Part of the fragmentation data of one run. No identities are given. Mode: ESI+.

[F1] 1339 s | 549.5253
ProductMz  height
---------------------
263.2699   8
264.2369   12
265.2981   9
268.2299   20
269.2671   29
270.2728   14
280.2826   46
281.2791   100
282.2548   50
531.5508   15

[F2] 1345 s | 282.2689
ProductMz  height
---------------------
245.2120   3
246.2116   7
247.2376   36
264.2628   16
265.2315   100

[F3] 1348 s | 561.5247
ProductMz  height
---------------------
246.2182   8
263.2677   9
264.2410   13
280.2751   52
281.2540   100
282.2386   54
461.3318   5
526.5630   6
543.5392   14
544.5744   16

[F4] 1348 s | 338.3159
ProductMz  height
---------------------
95.0857    72
96.9550    56
111.1161   57
121.1013   100
128.9536   89
137.1333   68
230.1988   58
282.3099   76
296.3307   90
320.2976   64

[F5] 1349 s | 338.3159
ProductMz  height
---------------------
83.0829    9
264.0315   7
268.2191   18
278.3114   7
292.2213   8
296.2639   35
302.3175   16
310.3850   6
320.3174   100
321.3360   47

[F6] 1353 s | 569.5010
ProductMz  height
---------------------
302.2303   28
465.3818   34
483.4006   55
484.2891   35
485.4333   23
509.4933   44
513.4800   18
551.4937   100
552.5677   55
553.5538   28

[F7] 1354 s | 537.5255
ProductMz  height
---------------------
234.2450   3
252.2852   3
268.2385   53
269.2556   100
270.2447   51
477.4585   3
519.5574   6
520.3720   3

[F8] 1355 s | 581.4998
ProductMz  height
---------------------
302.2223   25
314.2649   25
447.8087   40
493.3157   19
496.2822   28
497.1047   23
521.4198   37
523.4384   27
563.4206   100
564.4767   43

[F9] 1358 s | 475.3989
ProductMz  height
---------------------
209.0608   6
321.2663   27
322.3262   4
363.2911   100
364.2806   11
403.4573   7
419.2468   5
457.3453   6
460.4100   20
461.4104   5

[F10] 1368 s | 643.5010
ProductMz  height
---------------------
140.1069   21
377.2531   10
378.2609   23
445.3156   100
475.3134   34
489.3786   14
490.3858   9
501.3781   14
531.3753   30
557.4404   65

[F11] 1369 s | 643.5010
ProductMz  height
---------------------
378.2802   21
445.4462   14
475.3357   22
490.4370   37
501.4390   9
531.4270   100
557.5101   90
587.5230   21
613.5767   31
625.5547   6

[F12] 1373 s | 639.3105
ProductMz  height
---------------------
337.0237   5
338.0266   5
393.0864   7
394.0897   11
395.0914   10
526.1837   19
527.1862   39
582.2456   23
583.2484   100
639.3116   9

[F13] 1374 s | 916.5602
ProductMz  height
---------------------
337.0237   3
393.0864   8
469.1180   2
525.1799   25
581.2427   100
637.3057   27

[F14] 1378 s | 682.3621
ProductMz  height
---------------------
393.0863   4
525.1797   16
581.2425   100
637.3054   51

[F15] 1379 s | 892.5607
ProductMz  height
---------------------
256.2635   13
393.0866   7
525.1804   22
581.2429   100
637.3058   33

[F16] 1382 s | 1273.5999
ProductMz  height
---------------------
469.1757   4
525.2213   17
581.2997   44
637.3484   100

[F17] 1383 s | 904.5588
ProductMz  height
---------------------
268.2635   3
337.0235   2
393.0864   7
525.1801   23
581.2425   100
637.3054   31

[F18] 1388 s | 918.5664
ProductMz  height
---------------------
393.0860   8
525.1808   13
526.1829   25
527.1860   16
581.2421   43
582.2452   100
583.2479   85
637.3043   9
638.3085   31
639.3109   34

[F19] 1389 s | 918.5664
ProductMz  height
---------------------
280.2438   5
281.2415   5
282.2450   2
581.3397   2
582.3528   5
583.3612   4
637.4540   31
638.4476   98
639.4144   100

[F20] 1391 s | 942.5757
ProductMz  height
---------------------
337.0238   2
393.0860   7
469.1137   2
525.1792   25
581.2421   100
637.3050   29

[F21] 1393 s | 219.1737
ProductMz  height
---------------------
107.0169   50
108.9870   31
121.0494   89
123.0338   33
135.0754   86
137.0915   43
149.0427   100
163.1944   80
177.1446   75
201.0647   81

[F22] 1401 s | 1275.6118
ProductMz  height
---------------------
470.2240   3
525.2072   17
526.2087   15
527.2780   6
581.2692   31
582.2761   45
583.2715   22
637.3797   71
638.3523   100
639.3542   67

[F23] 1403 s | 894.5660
ProductMz  height
---------------------
582.3299   3
583.3954   3
637.4147   25
638.3986   84
639.3705   100
659.4608   2

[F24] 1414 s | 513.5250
ProductMz  height
---------------------
139.8659   2
171.8861   2
193.0200   2
193.8665   2
256.2636   52
257.2671   100
258.2701   47
278.2046   2

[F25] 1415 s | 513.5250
ProductMz  height
---------------------
256.2238   53
257.2162   100
258.2147   58

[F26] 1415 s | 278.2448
ProductMz  height
---------------------
145.9883   10
169.8582   9
226.0695   9
278.2472   100

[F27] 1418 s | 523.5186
ProductMz  height
---------------------
104.1067   35
184.0732   100
258.1095   2
506.3600   20

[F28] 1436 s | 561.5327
ProductMz  height
---------------------
271.3398   8
289.2999   17
294.3148   13
306.2253   100
476.2938   15
487.3762   9
503.5599   12
525.4421   8
543.4122   26
544.5082   22

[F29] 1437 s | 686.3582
ProductMz  height
---------------------
104.1061   8
117.0906   8
133.0856   50
177.1130   16
184.0731   100
431.0887   12
488.7228   8
549.5822   6
552.4552   7
634.6792   7

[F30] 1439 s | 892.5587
ProductMz  height
---------------------
256.2631   15
393.0852   7
525.1792   22
581.2421   100
637.3048   31

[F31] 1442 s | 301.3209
ProductMz  height
---------------------
135.0956   55
171.0924   21
175.1421   24
213.2530   45
217.1112   100
218.8286   44
231.2068   22
235.2396   21
245.2307   94
257.1314   27

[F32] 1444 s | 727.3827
ProductMz  height
---------------------
231.2060   16
309.1185   10
625.8497   9
629.7509   11
641.6406   9
642.4742   9
645.6678   11
667.6194   15
669.3900   100
709.7452   13

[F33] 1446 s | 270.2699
ProductMz  height
---------------------
81.0196    3
84.1093    4
97.0710    2
111.0478   3
184.9900   2
217.1897   3
234.2579   8
235.2671   23
252.2281   18
253.2186   100

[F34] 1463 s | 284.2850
ProductMz  height
---------------------
111.1191   3
164.1850   3
171.2208   3
178.1747   2
185.1751   3
247.2770   6
248.2797   19
249.2779   51
266.2896   37
267.2777   100

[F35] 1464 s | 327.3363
ProductMz  height
---------------------
174.9550   11
209.0393   26
250.9460   87
253.2217   11
267.2585   20
271.2877   12
282.3266   24
299.3591   16
309.3140   100
310.2888   15

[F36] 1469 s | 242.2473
ProductMz  height
---------------------
158.1338   11
169.0646   13
171.8380   9
182.0376   6
197.2208   7
197.9966   9
200.0820   24
207.1572   14
224.1493   44
225.1864   100

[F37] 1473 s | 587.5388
ProductMz  height
---------------------
271.2245   16
282.3393   57
289.3055   18
306.3390   100
447.4378   21
513.4503   10
527.5275   13
529.4846   17
569.5601   53
570.6060   13

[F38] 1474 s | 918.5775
ProductMz  height
---------------------
282.2793   2
337.0234   2
393.0863   7
525.1800   22
581.2425   100
637.3053   30

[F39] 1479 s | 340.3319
ProductMz  height
---------------------
123.0679   10
193.1736   7
209.0914   10
248.2645   6
252.2129   6
266.2311   10
280.3337   20
295.3422   9
322.3393   100
323.2881   33

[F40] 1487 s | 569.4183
ProductMz  height
---------------------
283.2487   6
285.3488   9
286.2433   8
288.2263   100
311.2108   7
428.3997   20
495.4166   6
509.3905   18
551.3334   40
552.3353   18

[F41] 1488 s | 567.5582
ProductMz  height
---------------------
249.2752   4
282.2774   17
283.3130   77
284.2953   100
285.2788   79
286.3189   21
549.5724   6

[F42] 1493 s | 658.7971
ProductMz  height
---------------------
338.2619   29
340.2778   41
341.1823   66
377.2145   36
378.2176   30
598.7595   39
599.5191   100
600.5984   30
640.4385   78
641.4117   90

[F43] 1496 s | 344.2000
ProductMz  height
---------------------
106.1113   35
217.1982   29
218.1884   30
244.2331   25
245.2551   24
259.2426   29
260.2486   38
280.3365   100
286.2573   24
329.7925   23

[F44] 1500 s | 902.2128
ProductMz  height
---------------------
603.6005   7
621.6655   100
716.7478   8
717.8919   16
761.4525   9
842.7703   7
858.7083   8
883.8433   13
884.7696   18
885.7134   7

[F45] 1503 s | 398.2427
ProductMz  height
---------------------
276.2728   9
320.1749   12
325.3471   15
326.3724   23
338.2531   43
344.2746   13
362.2892   12
366.4094   8
380.3476   100
381.4215   46

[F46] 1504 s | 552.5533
ProductMz  height
---------------------
104.1073   14
184.0729   28
205.1561   10
247.2433   9
270.2790   88
271.2823   100
282.2804   21
283.2813   17
478.4814   8
491.2495   23

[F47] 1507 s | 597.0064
ProductMz  height
---------------------
245.2253   10
263.2373   18
280.2646   11
282.2787   24
315.2330   38
315.7372   17
348.1842   18
350.2041   52
351.2064   10
455.1348   100

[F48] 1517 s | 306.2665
ProductMz  height
---------------------
135.0514   7
151.0613   6
165.0502   8
166.1682   4
176.1837   4
205.1078   3
222.2070   3
271.3008   18
288.3025   20
289.2429   100

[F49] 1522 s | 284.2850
ProductMz  height
---------------------
164.1017   2
171.1687   3
200.1739   3
214.2187   2
247.2539   6
248.2691   12
249.2472   52
249.8609   3
266.3125   21
267.3022   100

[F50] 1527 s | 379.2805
ProductMz  height
---------------------
153.1694   6
245.2759   7
255.2626   6
295.2949   11
320.3305   6
321.2828   18
325.3072   25
343.3140   22
361.3513   100
362.3062   12

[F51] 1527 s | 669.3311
ProductMz  height
---------------------
181.0260   5
245.0936   3
283.1090   5
313.1196   13
339.1717   2
369.1822   59
383.1981   2
557.2058   34
613.2676   100
669.3301   75

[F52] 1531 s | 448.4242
ProductMz  height
---------------------
142.0356   12
289.1501   21
290.1838   16
294.3105   16
389.3322   10
393.2101   16
404.3786   10
430.3909   67
431.4418   100
432.3047   38

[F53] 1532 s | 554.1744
ProductMz  height
---------------------
270.2473   26
271.2724   51
272.2740   35
282.3455   42
283.2972   100
284.2797   75
285.3456   15
535.6487   13
536.4250   47
537.5541   34

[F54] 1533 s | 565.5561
ProductMz  height
---------------------
248.2306   3
265.2507   2
266.2333   3
282.2779   52
283.2618   100
284.2599   54

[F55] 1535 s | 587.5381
ProductMz  height
---------------------
282.2580   35
306.2681   65
446.3791   37
489.2798   15
530.3751   40
531.2791   72
532.4564   15
543.5331   14
569.4845   100
570.5523   38

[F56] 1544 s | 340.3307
ProductMz  height
---------------------
209.0978   9
248.2981   19
266.2411   38
267.2025   7
269.2653   38
281.3104   11
309.3629   37
310.3232   10
322.3068   100
323.2865   51

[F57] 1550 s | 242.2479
ProductMz  height
---------------------
102.1104   14
183.1496   7
186.0953   8
200.0539   18
200.9929   7
206.2065   15
207.1481   14
214.2266   16
224.2094   33
225.2268   100

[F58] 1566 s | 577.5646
ProductMz  height
---------------------
270.2140   15
282.2128   23
291.2577   20
296.2473   82
308.3110   100
517.4715   17
559.5317   75
560.5823   42
561.5267   13
577.5596   30

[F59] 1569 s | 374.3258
ProductMz  height
---------------------
149.0027   4
167.0625   7
255.1826   5
268.2569   6
275.2958   4
277.2996   4
356.2959   100
357.4229   53
358.1303   14
365.2801   4

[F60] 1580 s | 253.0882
ProductMz  height
---------------------
111.0751   7
155.1326   7
192.9162   26
195.0493   51
207.1784   7
211.0374   31
217.1497   15
218.2046   6
235.1570   100
236.2465   12

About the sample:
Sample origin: Homo sapiens
Mass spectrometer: LTQ Orbitrap Velos
Run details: method: lipidomics, positive mode; treatment: MERS-CoV delta16 mutant infection; material: Calu-3 2B4 cells; time: 18 hours
Study: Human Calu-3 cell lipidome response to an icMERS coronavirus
